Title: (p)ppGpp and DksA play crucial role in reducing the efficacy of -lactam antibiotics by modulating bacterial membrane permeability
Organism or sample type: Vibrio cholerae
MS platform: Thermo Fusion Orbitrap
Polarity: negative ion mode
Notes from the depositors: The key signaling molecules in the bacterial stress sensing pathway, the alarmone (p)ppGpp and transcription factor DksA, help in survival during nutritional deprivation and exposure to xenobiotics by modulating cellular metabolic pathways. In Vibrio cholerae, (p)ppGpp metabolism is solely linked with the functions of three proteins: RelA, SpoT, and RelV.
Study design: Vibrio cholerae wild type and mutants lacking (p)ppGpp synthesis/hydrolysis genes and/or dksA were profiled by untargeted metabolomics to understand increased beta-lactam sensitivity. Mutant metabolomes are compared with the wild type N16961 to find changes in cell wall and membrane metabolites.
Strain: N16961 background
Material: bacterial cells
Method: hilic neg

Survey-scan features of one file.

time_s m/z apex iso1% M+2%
156 325.0654 1.1e4 - -
156 464.8601 1.0e4 - -
156 367.9271 9.3e3 - -
156 374.9536 9.0e3 - -
156 235.9828 8.9e3 - -
156 356.8291 8.7e3 - -
156 279.0941 8.5e3 - -
156 523.1086 7.3e3 - -
156 420.0721 7.1e3 - -
156 566.9194 6.2e3 - -
156 329.0218 6.1e3 - -
156 147.0298 6.0e3 - -
156 434.7562 4.8e3 - -
156 230.1036 4.8e3 - -
157 231.0446 2.7e4 - -
157 244.0596 2.6e4 - -
157 392.9248 2.5e4 - -
157 352.9717 2.1e4 - -
157 490.9894 1.4e4 - -
157 328.0789 1.3e4 - -
157 316.9698 1.2e4 - -
157 425.0008 1.1e4 - -
157 564.9219 7.7e3 - -
157 506.6913 7.5e3 - -
157 394.9222 7.5e3 - -
157 432.7588 7.2e3 - -
157 468.8548 5.9e3 - -
157 599.0206 5.2e3 - -
157 501.0184 5.1e3 - -
157 492.9874 5.1e3 - -
159 215.1402 2.7e4 - -
159 318.9921 2.3e4 - -
159 282.0331 1.3e4 - -
159 286.0684 1.2e4 - -
159 278.9814 9.9e3 - -
159 185.0568 9.3e3 - -
159 302.9543 7.1e3 - -
159 456.8908 5.8e3 - -
159 439.0166 5.4e3 - -
159 525.0878 5.2e3 - -
161 192.9898 2.4e4 - -
161 322.9886 2.2e4 - -
161 292.9255 1.4e4 - -
161 414.9721 1.2e4 - -
161 400.9564 1.2e4 - -
161 466.8572 1.0e4 - -
161 203.0187 1.0e4 - -
161 347.0734 1.0e4 - -
161 301.0210 9.3e3 - -
161 194.9869 8.4e3 - -
161 135.0122 7.7e3 - -
161 277.8050 6.4e3 - -
161 360.8239 5.6e3 - -
163 286.1774 3.2e4 20 -
163 358.8264 8.8e3 - -
163 322.1542 7.7e3 - -
163 85.0041 4.9e3 - -
163 136.8928 4.7e3 - -
164 398.0277 1.0e4 - -
164 201.1133 7.3e3 - -
164 410.9855 5.6e3 - -
166 426.3147 1.7e4 - -
166 433.3438 1.4e4 - -
166 155.0349 1.4e4 - -
166 354.0196 7.4e3 - -
166 408.0567 6.8e3 - -
166 557.8444 5.3e3 - -
168 358.0548 4.6e4 - -
168 372.0704 4.0e4 - -
168 266.0896 3.7e4 - -
168 103.0035 2.2e4 - -
168 571.8210 2.0e4 - -
168 91.0035 2.0e4 - -
168 434.9351 1.9e4 - -
168 587.1500 1.8e4 - -
168 436.9320 1.8e4 - -
168 499.8857 1.7e4 - -
168 481.9142 1.5e4 - -
168 202.9874 1.4e4 - -
168 385.9999 1.3e4 - -
168 555.8470 9.4e3 - -
168 334.0491 8.8e3 - -
168 245.0781 8.5e3 - -
168 420.2507 8.5e3 - -
168 661.0826 8.0e3 - -
168 459.2028 7.6e3 - -
168 629.7796 7.5e3 - -
168 100.9334 5.7e3 - -
168 132.0123 5.6e3 - -
168 438.9290 5.0e3 - -
170 497.8885 3.4e4 - -
170 495.8912 3.2e4 - -
170 332.0520 2.7e4 - -
170 569.8237 1.5e4 - -
170 405.9847 1.5e4 - -
170 431.9874 1.4e4 - -
170 425.9533 1.4e4 - -
170 573.8181 1.3e4 - -
170 479.9174 1.3e4 - -
170 384.0026 1.3e4 - -
170 645.7538 1.2e4 - -
170 375.0449 1.2e4 - -
170 356.0966 1.1e4 - -
170 647.7508 1.1e4 - -
170 329.0853 8.9e3 - -
170 643.7566 8.8e3 - -
170 407.9818 8.7e3 - -
170 356.0175 7.6e3 - -
170 324.9138 6.5e3 - -
170 274.1498 5.9e3 - -
170 631.7769 5.4e3 - -
170 85.9994 4.7e3 - -
172 165.0767 3.9e4 - -
172 120.9276 2.7e4 - -
172 225.0981 1.2e4 - -
172 300.8693 1.2e4 - -
172 164.0577 1.0e4 - -
172 227.0329 1.0e4 - -
172 133.0141 9.5e3 - -
172 538.5204 7.9e3 - -
172 335.0401 7.7e3 - -
172 124.0402 5.7e3 - -
172 300.7491 5.1e3 - -
173 357.2146 4.2e4 - -
173 112.9854 2.8e4 - -
173 287.0554 2.7e4 - -
173 224.0678 2.6e4 - -
173 316.1880 2.2e4 - -
173 87.0450 2.2e4 - -
173 102.9567 2.1e4 - -
173 284.0543 1.8e4 - -
173 281.0547 1.6e4 - -
173 268.7933 1.2e4 - -
173 276.8248 1.2e4 - -
173 290.8405 1.1e4 - -
173 161.0091 1.1e4 - -
173 558.4893 1.1e4 - -
173 266.7961 1.1e4 - -
173 121.9439 1.1e4 - -
173 325.0113 1.0e4 - -
173 554.4947 9.9e3 - -
173 292.8379 8.9e3 - -
173 278.8222 8.7e3 - -
173 326.2087 8.7e3 - -
173 283.7862 8.4e3 - -
173 104.9537 8.0e3 - -
173 282.8089 7.8e3 - -
173 302.8667 7.7e3 - -
173 374.8021 7.2e3 - -
173 704.3575 7.2e3 - -
173 688.3838 7.2e3 - -
173 342.7258 7.1e3 - -
173 357.7188 6.9e3 - -
173 310.8982 6.8e3 - -
173 616.4479 6.6e3 - -
173 222.9681 6.4e3 - -
173 286.8536 6.4e3 - -
173 366.7703 6.2e3 - -
173 433.6487 5.6e3 - -
173 209.8535 5.1e3 - -
173 280.8117 5.0e3 - -
175 187.0192 4.8e4 - -
175 209.0667 4.1e4 - -
175 398.2834 3.3e4 - -
175 394.2965 3.3e4 - -
175 405.3125 2.8e4 - -
175 195.0510 2.5e4 - -
175 384.2677 2.1e4 - -
175 162.0420 1.5e4 - -
175 376.2360 1.4e4 - -
175 391.2970 1.1e4 - -
175 706.3545 9.8e3 - -
175 186.0255 9.0e3 - -
175 289.0526 7.7e3 - -
175 630.4246 6.8e3 - -
175 478.5651 6.8e3 - -
175 96.9219 6.3e3 - -
175 254.9682 6.1e3 - -
175 384.8307 5.1e3 - -
175 394.6501 5.1e3 - -
177 302.1723 4.9e4 14 -
177 99.0086 3.7e4 - -
177 113.0243 3.2e4 - -
177 71.0137 2.6e4 - -
177 88.0402 2.5e4 - -
177 387.2252 2.2e4 - -
177 305.0676 1.7e4 - -
177 141.0920 7.2e3 - -
179 261.1246 3.0e4 - -
179 74.0246 2.9e4 - -
179 272.1618 2.7e4 - -
179 199.0378 2.2e4 - -
179 85.0293 2.0e4 - -
179 144.0301 1.9e4 - -
179 414.2361 1.5e4 - -
179 147.0298 9.3e3 - -
179 136.9967 7.1e3 - -
180 116.0351 4.5e4 - -
180 250.9732 4.1e4 - -
180 359.1938 3.7e4 - -
